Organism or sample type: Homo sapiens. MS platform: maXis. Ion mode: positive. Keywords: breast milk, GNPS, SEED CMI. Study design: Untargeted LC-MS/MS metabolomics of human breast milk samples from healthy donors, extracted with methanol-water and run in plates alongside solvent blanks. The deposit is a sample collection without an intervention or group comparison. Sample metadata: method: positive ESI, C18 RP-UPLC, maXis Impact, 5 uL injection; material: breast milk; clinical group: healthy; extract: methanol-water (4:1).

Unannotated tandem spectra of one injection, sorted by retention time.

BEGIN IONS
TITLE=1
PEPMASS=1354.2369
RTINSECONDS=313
169.0984 65
183.1458 49
217.1347 58
226.1206 56
268.1667 100
340.1652 59
344.2000 33
367.2306 60
410.2392 63
453.2478 69
473.2397 90
480.3106 34
566.3293 62
578.3026 79
579.3034 39
584.8141 59
624.2853 32
671.3870 34
682.3576 43
727.9439 35
738.9153 37
788.4346 41
889.5569 44
1167.6104 51
1168.6259 35
1171.6122 68
1334.6813 50
1335.6945 34
END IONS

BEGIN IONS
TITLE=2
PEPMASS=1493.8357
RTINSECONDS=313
183.1478 26
185.0892 16
211.1445 33
226.1186 78
268.1308 48
286.1381 71
309.1543 25
323.1701 28
327.1685 26
339.1997 19
371.2286 25
381.2112 55
399.2243 66
408.2579 19
436.2558 100
437.2565 20
440.2484 16
511.2910 27
512.2900 16
598.2997 17
624.3719 52
625.3721 18
697.3755 18
1059.6221 39
1060.6261 17
1292.7139 20
1293.0403 24
1293.3746 17
END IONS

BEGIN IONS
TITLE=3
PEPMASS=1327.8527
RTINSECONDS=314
183.1493 34
211.1436 37
226.1182 100
268.1286 43
286.1403 63
323.1724 28
327.1650 25
339.2028 18
356.1914 14
371.2291 30
381.2119 51
382.2145 13
399.2237 52
436.2556 61
440.2495 24
452.2853 18
470.2481 18
487.2643 15
511.2919 27
598.3027 24
606.3719 13
624.3710 31
862.4809 17
946.5330 14
1059.6160 24
1060.6075 25
1143.6588 16
1144.6376 17
END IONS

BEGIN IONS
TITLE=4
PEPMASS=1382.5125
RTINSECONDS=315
169.0970 53
183.1497 32
211.1427 31
226.1196 74
244.1637 34
268.1653 64
282.1831 27
318.1447 36
340.1607 36
367.2364 55
410.2401 67
453.2477 32
465.2198 39
473.2370 40
480.3226 45
566.3260 78
578.2968 38
584.3051 48
584.8059 41
682.8629 36
736.3663 46
889.5465 37
1167.6061 49
1284.6912 40
1285.6935 40
1363.7328 100
1364.7347 84
1365.7356 37
END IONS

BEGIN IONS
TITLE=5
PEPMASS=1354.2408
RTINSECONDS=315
183.1483 34
211.1432 29
226.1182 100
244.1669 30
245.1250 34
268.1660 53
282.1812 38
318.1436 38
340.1610 28
340.1938 27
367.2342 43
410.2432 59
437.2183 35
453.2409 32
465.2156 26
473.2374 38
474.2434 27
480.3187 30
566.3295 36
578.2993 48
584.3073 38
677.3978 29
682.3656 28
683.3640 26
976.5538 35
1171.6151 46
1172.6235 37
1334.6740 37
END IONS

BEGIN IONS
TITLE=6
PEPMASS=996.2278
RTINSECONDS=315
183.1492 56
197.1293 14
211.1435 47
226.1181 100
226.1536 14
243.1416 14
245.1275 15
268.1302 34
286.1375 29
309.1559 16
323.1723 37
327.1670 21
339.2015 13
354.1797 25
355.1785 13
371.2293 17
381.2122 30
399.2239 30
436.2529 26
453.2488 23
470.2407 20
511.2862 17
552.3093 20
598.3027 15
624.3713 30
697.3708 20
729.4060 14
862.4795 14
END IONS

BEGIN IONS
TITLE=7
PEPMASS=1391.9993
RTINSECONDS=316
183.1510 20
211.1441 23
226.1185 44
244.1660 38
249.1587 17
268.1680 38
349.1917 23
367.2346 31
410.2368 28
453.2451 16
460.2190 87
473.2384 25
481.3196 21
565.3023 16
566.3169 23
584.3068 31
682.3695 30
682.8598 16
712.3987 19
736.3671 74
924.4557 19
942.4978 18
961.4704 29
1167.6163 17
1168.6208 32
1363.7327 100
1364.7433 56
1365.7336 32
END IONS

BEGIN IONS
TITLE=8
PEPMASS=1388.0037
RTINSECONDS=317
183.1492 33
211.1443 62
226.1189 99
244.1627 42
268.1635 37
340.1632 37
367.2336 45
410.2375 46
453.2422 31
460.2220 42
465.2145 41
473.2392 45
480.3170 40
549.3404 32
584.3041 33
584.8101 44
624.2776 28
682.3596 37
683.3710 34
736.3669 76
737.3688 27
961.4706 28
1167.6141 38
1168.6218 28
1284.7031 37
1363.7214 100
1364.7343 85
1365.7189 46
END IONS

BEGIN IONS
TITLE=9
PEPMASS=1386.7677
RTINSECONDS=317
169.0965 30
211.1456 34
226.1188 74
244.1637 34
268.1643 67
344.1996 27
367.2344 49
410.2407 72
453.2439 36
460.2206 45
465.2113 37
473.2421 30
480.3229 35
549.3404 35
566.3222 49
578.2973 55
584.3053 40
677.4136 28
682.8735 28
736.3570 44
961.4799 32
975.5534 29
1167.6150 44
1284.6963 35
1285.7036 31
1363.7296 100
1364.7244 70
1365.7301 38
END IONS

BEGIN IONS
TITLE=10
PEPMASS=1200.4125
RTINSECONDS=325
110.0695 22
120.0820 18
183.1471 21
211.1459 24
226.1189 100
257.1226 23
268.1292 15
268.1653 27
309.1512 17
323.1691 26
325.1920 17
367.2333 15
410.2376 24
436.2498 24
437.2520 20
438.3063 16
452.2833 19
460.2256 15
470.2449 17
578.3121 17
624.3761 28
677.4005 22
697.3833 15
762.4276 15
862.4736 18
946.5317 17
1143.6614 21
1144.6481 22
END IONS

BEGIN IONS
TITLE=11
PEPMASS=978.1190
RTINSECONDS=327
101.0809 13
129.1041 11
169.1387 10
183.1487 35
197.1317 14
198.1237 12
211.1402 25
226.1196 100
243.1405 11
245.1315 12
260.1084 11
277.1446 10
283.1797 10
318.1451 14
323.1775 18
325.2307 11
340.1729 15
354.1774 12
356.1918 11
367.2406 13
410.2383 31
453.2463 10
511.2914 25
516.7679 11
538.3307 12
566.3358 11
654.6423 13
762.4003 10
END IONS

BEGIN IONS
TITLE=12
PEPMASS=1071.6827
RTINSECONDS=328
110.0717 17
129.1035 14
169.1326 19
183.1485 63
198.1243 22
211.1432 54
217.1345 14
226.1184 100
226.1543 16
227.1180 15
268.1644 14
282.1797 13
309.1577 18
323.1707 27
327.1676 26
354.1808 14
436.2558 42
448.2335 17
453.2502 17
470.2416 16
507.2342 16
511.2942 20
598.3021 18
604.3335 13
624.3720 21
640.3719 22
697.3730 16
881.5242 15
END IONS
